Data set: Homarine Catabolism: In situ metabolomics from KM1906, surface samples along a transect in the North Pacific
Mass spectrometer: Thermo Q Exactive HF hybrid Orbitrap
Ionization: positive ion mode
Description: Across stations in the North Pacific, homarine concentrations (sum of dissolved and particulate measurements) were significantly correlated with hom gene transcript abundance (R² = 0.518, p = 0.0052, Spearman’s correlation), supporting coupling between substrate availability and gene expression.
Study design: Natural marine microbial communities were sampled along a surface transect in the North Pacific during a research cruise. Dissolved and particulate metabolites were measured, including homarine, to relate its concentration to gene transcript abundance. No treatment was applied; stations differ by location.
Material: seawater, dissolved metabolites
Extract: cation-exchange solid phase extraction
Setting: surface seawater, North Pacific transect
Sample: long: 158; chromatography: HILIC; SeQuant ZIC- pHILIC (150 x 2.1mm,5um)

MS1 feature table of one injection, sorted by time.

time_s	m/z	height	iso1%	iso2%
839	360.181	1.7e4	-	-
839	323.910	1.7e4	-	-
840	470.941	3.8e4	-	-
840	77.039	3.3e4	-	-
840	321.967	2.8e4	-	-
840	524.905	2.4e4	-	-
840	602.882	1.8e4	-	-
841	420.930	1.8e4	-	-
842	164.930	2.7e4	-	-
842	124.041	2.6e4	-	-
843	143.011	1.6e4	-	-
843	288.995	1.6e4	-	-
843	411.057	1.6e4	-	-
844	216.160	1.5e4	-	-
845	391.961	7.6e4	-	-
846	314.147	1.7e4	-	-
847	456.884	2.9e4	-	-
847	390.965	2.0e4	-	-
848	393.958	1.5e4	-	-
848	476.891	1.5e4	-	-
848	482.837	2.4e4	-	-
849	202.180	1.5e4	-	-
850	227.286	1.8e4	-	-
851	231.951	1.8e4	-	-
853	156.949	5.7e4	-	-
853	232.985	1.9e4	-	-
854	134.967	6.3e4	-	-
854	107.061	3.8e4	-	-
854	196.941	2.6e4	-	-
854	144.081	1.8e4	-	-
854	94.046	1.5e4	-	-
854	230.917	1.5e4	-	-
855	97.040	7.2e4	-	-
855	96.056	5.5e4	-	-
855	85.052	4.6e4	-	-
855	120.056	4.4e4	-	-
855	69.045	4.3e4	-	-
855	123.056	4.0e4	-	-
855	420.878	3.8e4	-	-
855	159.022	3.1e4	-	-
855	91.051	2.7e4	-	-
855	223.945	2.6e4	-	-
855	86.097	2.6e4	-	-
855	106.066	2.5e4	-	-
855	338.886	2.2e4	-	-
855	97.051	2.1e4	-	-
855	360.868	2.0e4	-	-
855	442.860	1.8e4	-	-
855	357.099	1.8e4	-	-
855	276.898	1.8e4	-	-
855	216.160	1.6e4	-	-
856	124.042	2.8e4	-	-
856	124.051	2.5e4	-	-
857	204.913	6.4e4	-	-
857	270.885	2.1e4	-	-
857	205.947	2.1e4	-	-
857	166.917	2.0e4	-	-
857	342.901	1.9e4	-	-
857	109.076	1.8e4	-	-
857	136.076	1.8e4	-	-
857	281.983	1.7e4	-	-
858	240.957	6.8e4	-	-
858	239.923	5.5e4	-	-
858	180.895	4.4e4	-	-
858	498.855	4.3e4	-	-
858	224.979	4.1e4	-	-
858	378.906	3.8e4	-	-
858	306.852	3.3e4	-	-
858	238.889	2.9e4	-	-
858	300.929	2.8e4	-	-
858	520.838	2.2e4	-	-
858	198.896	2.0e4	-	-
858	122.060	1.8e4	-	-
858	341.862	1.5e4	-	-
859	404.820	3.2e4	-	-
859	319.880	3.0e4	-	-
859	184.949	2.7e4	-	-
859	354.027	1.9e4	-	-
859	288.290	1.9e4	-	-
859	222.912	1.8e4	-	-
859	354.051	1.7e4	-	-
860	264.884	3.8e4	-	-
860	297.898	3.3e4	-	-
860	460.815	3.1e4	-	-
860	195.088	2.6e4	-	-
860	373.950	2.2e4	-	-
860	303.915	2.2e4	-	-
860	455.860	2.2e4	-	-
860	401.870	1.8e4	-	-
860	227.287	1.8e4	-	-
860	230.175	1.7e4	-	-
860	140.107	1.7e4	-	-
860	360.906	1.6e4	-	-
861	278.862	4.8e4	-	-
861	338.924	4.4e4	-	-
861	405.913	3.7e4	-	-
861	497.832	2.2e4	-	-
861	617.782	1.8e4	-	-
861	377.882	4.8e4	-	-
861	77.039	3.9e4	-	-
861	502.787	2.8e4	-	-
861	70.041	2.2e4	-	-
861	384.833	2.0e4	-	-
861	400.958	1.6e4	-	-
862	179.010	5.6e4	-	-
862	450.905	2.5e4	-	-
862	721.803	1.9e4	-	-
862	491.815	1.9e4	-	-
862	215.961	1.7e4	-	-
863	492.876	3.9e4	-	-
863	402.868	1.9e4	-	-
863	565.898	1.8e4	-	-
864	487.921	7.2e4	-	-
864	722.865	3.5e4	-	-
864	445.949	2.9e4	-	-
864	420.332	2.0e4	-	-
864	675.937	2.0e4	-	-
864	680.892	1.9e4	-	-
864	281.009	1.9e4	-	-
864	356.280	1.7e4	-	-
864	84.081	1.5e4	-	-
864	356.989	1.5e4	-	-
865	602.915	7.6e4	-	-
865	235.951	6.6e4	-	-
865	717.909	5.0e4	-	-
865	366.910	3.9e4	-	-
865	601.853	3.6e4	-	-
865	596.898	3.2e4	-	-
865	251.985	2.4e4	-	-
865	330.955	2.3e4	-	-
865	254.973	2.2e4	-	-
865	604.912	1.6e4	-	-
865	440.994	1.6e4	-	-
865	295.918	1.6e4	-	-
865	135.067	1.6e4	-	-
865	115.051	1.6e4	-	-
866	135.024	3.2e4	-	-
866	714.951	2.9e4	-	-
866	241.004	1.9e4	-	-
866	829.945	1.7e4	-	-
866	560.943	1.7e4	-	-
866	88.088	1.6e4	-	-
867	151.097	1.7e4	-	-
867	350.944	1.7e4	-	-
867	212.212	1.5e4	-	-
868	97.065	2.1e4	-	-
868	211.005	1.9e4	-	-
868	109.077	1.7e4	-	-
868	229.199	1.5e4	-	-
868	275.176	1.5e4	-	-
869	827.948	4.4e4	-	-
869	595.001	3.1e4	-	-
869	110.061	1.8e4	-	-
869	369.967	1.7e4	-	-
869	719.906	1.7e4	-	-
869	158.097	1.5e4	-	-
869	175.054	1.5e4	-	-
870	223.977	6.8e4	-	-
870	822.993	3.5e4	-	-
870	250.018	3.3e4	-	-
870	202.144	1.5e4	-	-
871	711.892	2.7e4	-	-
871	480.006	2.6e4	-	-
871	365.012	2.5e4	-	-
871	670.981	1.7e4	-	-
871	243.992	1.6e4	-	-
872	599.956	3.3e4	-	-
872	484.962	2.4e4	-	-
872	713.952	1.9e4	-	-
872	141.091	1.7e4	-	-
873	161.059	2.3e4	-	-
873	176.962	1.8e4	-	-
873	276.053	1.7e4	-	-
874	251.991	5.9e4	-	-
874	481.904	4.6e4	-	-
874	832.903	2.6e4	-	-
874	366.374	1.5e4	-	-
875	716.848	2.7e4	-	-
875	358.202	2.1e4	-	-
875	232.114	2.1e4	-	-
876	465.926	1.9e4	-	-
876	680.892	1.7e4	-	-
876	188.128	1.5e4	-	-
877	292.015	8.1e4	-	-
877	486.859	3.4e4	-	-
877	333.969	3.4e4	-	-
877	371.865	2.7e4	-	-
877	470.881	2.4e4	-	-
877	139.979	1.9e4	-	-
877	340.349	1.8e4	-	-
877	727.820	1.7e4	-	-
877	183.102	1.7e4	-	-
877	407.937	1.6e4	-	-
877	400.958	1.6e4	-	-
878	285.964	6.5e4	-	-
878	166.015	6.1e4	-	-
878	377.882	6.0e4	-	-
878	240.906	5.8e4	-	-
878	292.942	4.9e4	-	-
878	338.924	4.8e4	-	-
